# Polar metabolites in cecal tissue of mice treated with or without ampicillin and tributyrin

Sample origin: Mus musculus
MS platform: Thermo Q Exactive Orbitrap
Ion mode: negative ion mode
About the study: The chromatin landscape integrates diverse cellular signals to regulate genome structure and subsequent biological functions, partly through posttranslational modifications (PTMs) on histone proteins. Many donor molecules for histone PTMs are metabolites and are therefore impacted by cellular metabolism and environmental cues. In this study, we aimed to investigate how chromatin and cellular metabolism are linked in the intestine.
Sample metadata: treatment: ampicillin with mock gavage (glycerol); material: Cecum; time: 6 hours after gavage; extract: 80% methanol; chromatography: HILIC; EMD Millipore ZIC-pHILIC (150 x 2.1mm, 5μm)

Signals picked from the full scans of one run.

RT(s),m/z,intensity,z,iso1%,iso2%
40,171.068,1.4e5,-,-,-
40,131.036,1.3e5,-,-,-
40,186.078,1.3e5,-,-,-
40,81.046,1.0e5,-,-,-
40,96.057,8.9e4,-,-,-
40,173.083,7.5e4,-,-,-
40,93.010,6.8e4,-,-,-
40,60.931,5.9e4,-,-,-
40,198.078,5.7e4,-,-,-
40,175.062,5.5e4,-,-,-
40,172.063,5.5e4,-,-,-
40,177.078,5.3e4,-,-,-
40,146.072,5.2e4,-,-,-
40,94.005,5.2e4,-,-,-
40,97.004,5.1e4,-,-,-
40,135.031,5.1e4,-,-,-
40,161.083,5.0e4,-,-,-
40,104.026,4.7e4,-,-,-
40,152.046,4.5e4,-,-,-
40,162.067,4.5e4,-,-,-
40,146.036,4.4e4,-,-,-
40,84.020,4.2e4,-,-,-
40,115.015,3.9e4,-,-,-
40,120.020,3.8e4,-,-,-
40,130.051,3.8e4,-,-,-
40,213.089,3.5e4,-,-,-
40,191.057,3.3e4,-,-,-
42,123.020,4.1e4,-,-,-
42,67.030,3.8e4,-,-,-
44,61.009,1.7e5,-,-,-
44,84.028,5.0e4,-,-,-
46,60.962,3.7e4,-,-,-
48,72.981,1.8e5,-,-,-
50,143.916,4.8e4,-,-,-
52,72.982,1.7e5,-,-,-
52,84.020,4.2e4,-,-,-
54,68.014,2.1e5,-,-,-
54,61.008,1.7e5,-,-,-
54,66.010,1.3e5,-,-,-
54,131.036,8.8e4,-,-,-
58,60.978,1.9e5,-,-,-
58,72.983,1.9e5,-,-,-
58,61.008,1.7e5,-,-,-
60,97.005,5.7e4,-,-,-
60,60.931,5.7e4,-,-,-
60,144.057,4.9e4,-,-,-
60,189.078,3.6e4,-,-,-
60,140.047,3.4e4,-,-,-
62,161.083,4.4e4,-,-,-
62,119.061,3.7e4,-,-,-
62,60.962,3.7e4,-,-,-
62,213.089,3.4e4,-,-,-
62,173.047,3.3e4,-,-,-
66,72.984,1.8e5,-,-,-
66,60.977,1.7e5,-,-,-
66,97.030,3.6e4,-,-,-
68,130.041,2.0e5,-,-,-
68,122.036,1.4e5,-,-,-
68,114.020,1.3e5,-,-,-
68,93.009,7.9e4,-,-,-
68,94.005,7.3e4,-,-,-
68,164.047,6.2e4,-,-,-
68,152.047,5.1e4,-,-,-
68,177.078,4.9e4,-,-,-
68,138.031,4.8e4,-,-,-
68,117.021,4.5e4,-,-,-
68,127.051,4.4e4,-,-,-
68,115.015,4.4e4,-,-,-
68,112.040,3.2e4,-,-,-
70,134.036,2.5e5,-,-,-
70,99.020,2.4e5,-,-,-
70,133.052,2.1e5,-,-,-
70,118.041,1.9e5,-,-,-
70,123.056,1.8e5,-,-,-
70,131.036,1.7e5,-,-,-
70,159.068,1.6e5,-,-,-
70,61.008,1.6e5,-,-,-
70,107.025,1.5e5,-,-,-
70,171.068,1.5e5,-,-,-
70,157.052,1.4e5,-,-,-
70,124.052,1.4e5,-,-,-
70,150.067,1.4e5,-,-,-
70,108.020,1.3e5,-,-,-
70,186.078,1.3e5,-,-,-
70,105.046,1.2e5,-,-,-
70,138.067,1.1e5,-,-,-
70,173.083,9.5e4,-,-,-
70,146.072,8.1e4,-,-,-
70,121.041,6.0e4,-,-,-
70,97.041,5.6e4,-,-,-
70,113.036,5.5e4,-,-,-
70,150.031,4.9e4,-,-,-
70,72.993,4.8e4,-,-,-
70,166.062,4.1e4,-,-,-
70,139.051,3.8e4,-,-,-
70,61.024,3.7e4,-,-,-
72,120.057,2.5e5,-,-,-
72,121.052,2.4e5,-,-,-
72,82.030,2.3e5,-,-,-
72,147.068,1.5e5,-,-,-
72,163.063,1.4e5,-,-,-
72,81.046,1.3e5,-,-,-
72,96.057,1.1e5,-,-,-
72,134.072,1.0e5,-,-,-
72,149.047,7.8e4,-,-,-
72,135.068,7.4e4,-,-,-
72,123.020,5.1e4,-,-,-
72,94.041,3.8e4,-,-,-
74,72.985,1.7e5,-,-,-
74,108.057,1.3e5,-,-,-
74,110.044,4.4e4,-,-,-
74,60.962,3.2e4,-,-,-
76,138.020,4.6e4,-,-,-
77,116.934,7.3e4,-,-,-
79,72.986,1.6e5,-,-,-
79,93.009,4.5e4,-,-,-
81,135.945,1.3e5,-,-,-
83,121.030,1.2e5,-,-,-
87,102.056,2.5e5,-,-,-
87,72.987,1.7e5,-,-,-
87,170.021,1.6e5,-,-,-
89,61.008,1.5e5,-,-,-
89,185.083,4.2e4,-,-,-
89,139.051,3.8e4,-,-,-
91,115.015,3.9e4,-,-,-
91,100.041,3.5e4,-,-,-
93,121.052,2.8e5,-,-,-
93,133.052,2.5e5,-,-,-
93,159.068,1.7e5,-,-,-
93,131.036,1.7e5,-,-,-
93,171.068,1.6e5,-,-,-
93,105.046,1.5e5,-,-,-
93,157.052,1.4e5,-,-,-
93,163.063,1.3e5,-,-,-
93,90.010,1.1e5,-,-,-
93,134.072,1.1e5,-,-,-
93,93.009,1.0e5,-,-,-
93,144.057,8.9e4,-,-,-
93,146.072,8.6e4,-,-,-
93,98.036,8.0e4,-,-,-
93,213.089,6.7e4,-,-,-
93,94.005,5.7e4,-,-,-
93,116.025,5.3e4,-,-,-
93,121.041,5.1e4,-,-,-
93,97.041,5.1e4,-,-,-
93,135.031,4.7e4,-,-,-
93,138.031,4.1e4,-,-,-
93,119.036,3.7e4,-,-,-
93,122.000,3.7e4,-,-,-
93,150.031,3.4e4,-,-,-
93,85.004,3.3e4,-,-,-
95,87.045,6.9e4,-,-,-
97,60.979,8.5e4,-,-,-
97,60.962,3.8e4,-,-,-
99,65.998,2.3e5,-,-,-
99,120.057,2.2e5,-,-,-
99,123.056,1.7e5,-,-,-
99,131.036,1.1e5,-,-,-
99,81.046,1.1e5,-,-,-
99,175.063,6.2e4,-,-,-
99,162.067,5.2e4,-,-,-
99,110.025,4.5e4,-,-,-
99,164.047,4.2e4,-,-,-
99,152.046,4.1e4,-,-,-
99,97.004,3.5e4,-,-,-
101,66.010,1.7e5,-,-,-
101,235.121,3.3e4,-,-,-
105,60.977,1.6e5,-,-,-
105,151.040,4.0e4,-,-,-
107,93.009,4.8e4,-,-,-
107,103.040,3.6e4,-,-,-
109,131.036,1.5e5,-,-,-
109,107.038,6.1e4,-,-,-
109,177.078,6.0e4,-,-,-
109,60.931,5.7e4,-,-,-
109,116.025,5.2e4,-,-,-
109,161.083,5.0e4,-,-,-
109,175.062,4.2e4,-,-,-
109,213.089,4.1e4,-,-,-
109,136.892,4.0e4,-,-,-
109,162.079,3.8e4,-,-,-
109,119.061,3.6e4,-,-,-
109,200.094,3.5e4,-,-,-
109,135.031,3.3e4,-,-,-
111,61.008,1.4e5,-,-,-
111,666.060,2.4e5,1,43,-
111,521.152,1.3e5,-,-,-
111,759.532,6.2e4,-,-,-
111,498.930,5.3e4,-,-,-
113,61.997,8.7e4,-,-,-
113,108.020,6.6e4,-,-,-
113,144.057,5.5e4,-,-,-
113,190.073,3.9e4,-,-,-
113,777.546,3.1e5,-,-,-
113,735.533,2.7e5,1,47,-
113,776.524,2.7e5,-,-,-
113,711.534,2.2e5,1,61,-
113,733.520,1.9e5,1,57,-
113,843.461,1.8e5,-,-,-
113,687.497,1.3e5,-,-,-
113,737.549,1.1e5,1,53,-
113,731.500,9.5e4,-,-,-
113,705.487,9.4e4,-,-,-
113,672.469,7.4e4,-,-,-
115,69.009,1.2e5,-,-,-
115,675.498,2.9e5,1,29,-
115,707.502,2.9e5,1,32,-
115,778.542,2.8e5,-,-,-
115,709.518,2.2e5,1,45,-
115,713.549,2.0e5,1,46,-
115,779.559,2.0e5,1,53,-
115,794.537,1.6e5,-,-,-
115,713.513,1.6e5,1,47,-
115,527.304,1.2e5,-,-,-
115,493.371,1.2e5,-,-,-
115,715.530,1.2e5,-,-,-
115,585.399,1.1e5,-,-,-
115,685.482,1.1e5,1,37,-
115,756.558,9.1e4,-,-,-
115,808.551,8.3e4,-,-,-
115,804.555,8.2e4,-,-,-
115,507.369,7.2e4,-,-,-
115,571.383,6.2e4,-,-,-
115,833.537,5.6e4,-,-,-
115,763.566,5.2e4,-,-,-
115,765.471,4.6e4,-,-,-
115,863.488,4.5e4,-,-,-
115,816.554,4.0e4,-,-,-
116,96.959,8.8e4,-,-,-
116,381.247,8.7e4,-,-,-
116,111.009,5.2e4,-,-,-
116,308.198,4.9e4,-,-,-
116,129.056,4.5e4,-,-,-
117,461.274,2.4e5,1,23,-
117,767.487,1.7e5,-,-,-
117,770.536,1.3e5,-,-,-
117,493.299,1.2e5,-,-,-
117,817.651,9.4e4,1,74,-
117,844.464,6.7e4,-,-,-
117,511.309,6.1e4,-,-,-
117,449.273,5.9e4,-,-,-
117,807.518,5.9e4,-,-,-
118,417.210,2.8e5,-,-,-
118,367.231,1.9e5,1,23,-
118,383.353,6.7e4,-,-,-
118,138.020,4.4e4,-,-,-
118,61.024,3.5e4,-,-,-
119,495.315,2.4e5,1,31,-
119,477.286,1.6e5,-,-,-
119,647.466,1.2e5,-,-,-
119,513.310,1.2e5,-,-,-
119,872.550,8.1e4,-,-,-
119,787.550,7.4e4,-,-,-
119,577.593,5.7e4,-,-,-
120,130.041,2.9e5,-,-,-
120,133.052,2.8e5,-,-,-
120,147.068,1.9e5,-,-,-
120,186.078,1.2e5,-,-,-
120,90.010,1.1e5,-,-,-
120,355.322,9.7e4,-,-,-
120,300.939,8.3e4,-,-,-
120,95.952,6.7e4,-,-,-
120,381.337,6.1e4,-,-,-
120,479.284,2.7e5,1,28,-
120,827.476,2.5e5,-,-,-
120,493.499,1.2e5,-,-,-
120,761.435,8.9e4,-,-,-
120,535.546,8.7e4,-,-,-
120,645.562,6.1e4,-,-,-
120,611.239,4.8e4,-,-,-
122,250.145,2.3e5,-,-,-
122,91.022,1.6e5,-,-,-
122,315.137,1.5e5,-,-,-
122,134.895,1.2e5,-,-,-
122,403.195,9.5e4,-,-,-
122,239.067,5.1e4,-,-,-
122,189.773,4.8e4,-,-,-
122,469.283,1.2e5,-,-,-
122,805.509,1.2e5,-,-,-
122,733.403,1.2e5,-,-,-
122,496.973,1.2e5,-,-,-
122,525.202,1.1e5,-,-,-
122,696.308,5.8e4,-,-,-
124,313.079,2.0e5,-,-,-
124,337.205,2.0e5,-,-,-
124,114.936,8.1e4,-,-,-
124,265.287,5.2e4,-,-,-
124,679.371,3.0e5,-,-,-
124,731.460,3.0e5,1,42,-
124,663.521,2.4e5,1,39,-
124,447.064,2.2e5,-,-,-
124,777.481,1.9e5,-,-,-
124,485.280,1.7e5,-,-,-
124,619.334,1.7e5,-,-,-
124,679.408,1.7e5,-,-,-
124,505.333,1.7e5,-,-,-
124,847.444,1.6e5,1,59,-
124,741.463,1.4e5,-,-,-
124,613.505,1.3e5,-,-,-
124,687.519,1.3e5,-,-,-
124,585.329,1.1e5,-,-,-
124,615.376,1.1e5,-,-,-
124,473.400,1.0e5,-,-,-
124,497.331,7.6e4,-,-,-
124,483.155,7.2e4,-,-,-
124,640.362,6.4e4,-,-,-
124,523.133,6.3e4,-,-,-
124,509.206,6.2e4,-,-,-
124,789.473,5.5e4,-,-,-
125,96.960,3.0e5,-,-,-
125,237.117,2.8e5,-,-,-
125,353.200,2.6e5,-,-,-
125,349.205,1.8e5,-,-,-
125,59.013,1.4e5,-,-,-
125,95.952,1.2e5,-,-,-
125,299.109,1.1e5,-,-,-
125,354.219,9.8e4,-,-,-
125,351.221,7.6e4,-,-,-
125,80.964,7.5e4,-,-,-
126,661.505,2.2e5,1,58,-
126,727.446,2.2e5,1,47,-
126,665.537,2.1e5,-,-,-
126,637.505,2.0e5,1,51,-
126,569.171,1.4e5,-,-,-
126,499.365,1.3e5,-,-,-
126,671.419,1.1e5,-,-,-
126,713.431,1.1e5,-,-,-
126,451.452,1.1e5,-,-,-
126,455.268,1.0e5,-,-,-
126,713.248,8.5e4,-,-,-
126,475.237,8.4e4,-,-,-
126,654.413,7.6e4,-,-,-
126,573.332,7.1e4,-,-,-
127,357.301,3.0e5,-,-,-
127,197.027,2.7e5,-,-,-
127,363.018,2.5e5,-,-,-
127,79.956,2.3e5,-,-,-
127,323.190,1.8e5,-,-,-
127,390.268,1.7e5,-,-,-
127,263.132,1.4e5,-,-,-
127,295.158,1.3e5,-,-,-
127,381.232,1.2e5,-,-,-
127,397.226,1.1e5,-,-,-
127,410.237,1.0e5,-,-,-
127,277.184,9.9e4,-,-,-
127,462.326,2.9e5,-,-,-
127,446.332,2.4e5,-,-,-
127,474.362,2.1e5,-,-,-
127,633.510,2.0e5,-,-,-
127,669.477,2.0e5,1,53,-
127,536.505,1.9e5,-,-,-
127,668.394,1.9e5,1,54,-
127,467.159,1.7e5,-,-,-
127,862.696,1.5e5,-,-,-
127,848.680,1.4e5,-,-,-
127,444.316,1.3e5,-,-,-
127,459.369,1.2e5,-,-,-
127,529.304,1.2e5,-,-,-
127,609.401,1.1e5,-,-,-
127,697.432,1.1e5,-,-,-
127,483.315,9.6e4,-,-,-
127,639.154,8.6e4,-,-,-
129,388.253,2.7e5,-,-,-
129,389.291,2.5e5,-,-,-
129,309.280,2.1e5,-,-,-
129,121.030,2.1e5,-,-,-
129,307.264,2.1e5,-,-,-
129,252.073,1.8e5,-,-,-
129,205.160,1.4e5,-,-,-
129,117.929,1.2e5,-,-,-
129,682.411,2.3e5,1,44,-
129,671.145,2.3e5,-,-,-
129,655.149,2.2e5,-,-,-
129,591.262,2.1e5,-,-,-
129,669.605,1.9e5,-,-,-
129,582.510,1.5e5,-,-,-
129,723.981,1.2e5,-,-,-
129,655.462,9.3e4,-,-,-
131,249.153,2.6e5,-,-,-
131,321.211,2.4e5,-,-,-
131,431.338,2.2e5,-,-,-
131,327.164,1.9e5,-,-,-
131,371.280,1.8e5,-,-,-
131,386.237,1.7e5,-,-,-
131,341.179,1.5e5,-,-,-
131,244.101,1.4e5,-,-,-
131,401.291,1.4e5,-,-,-
131,255.367,1.1e5,-,-,-
131,133.066,8.8e4,-,-,-
131,695.464,3.0e5,1,65,-
131,759.518,2.8e5,-,-,-
131,654.486,2.8e5,-,-,-
131,656.500,2.7e5,1,68,-
131,836.582,2.7e5,-,-,-
131,814.537,2.6e5,-,-,-
131,557.458,2.5e5,-,-,-
131,616.399,2.4e5,-,-,-
131,438.271,2.4e5,-,-,-
131,812.520,2.0e5,-,-,-
131,559.473,2.0e5,-,-,-
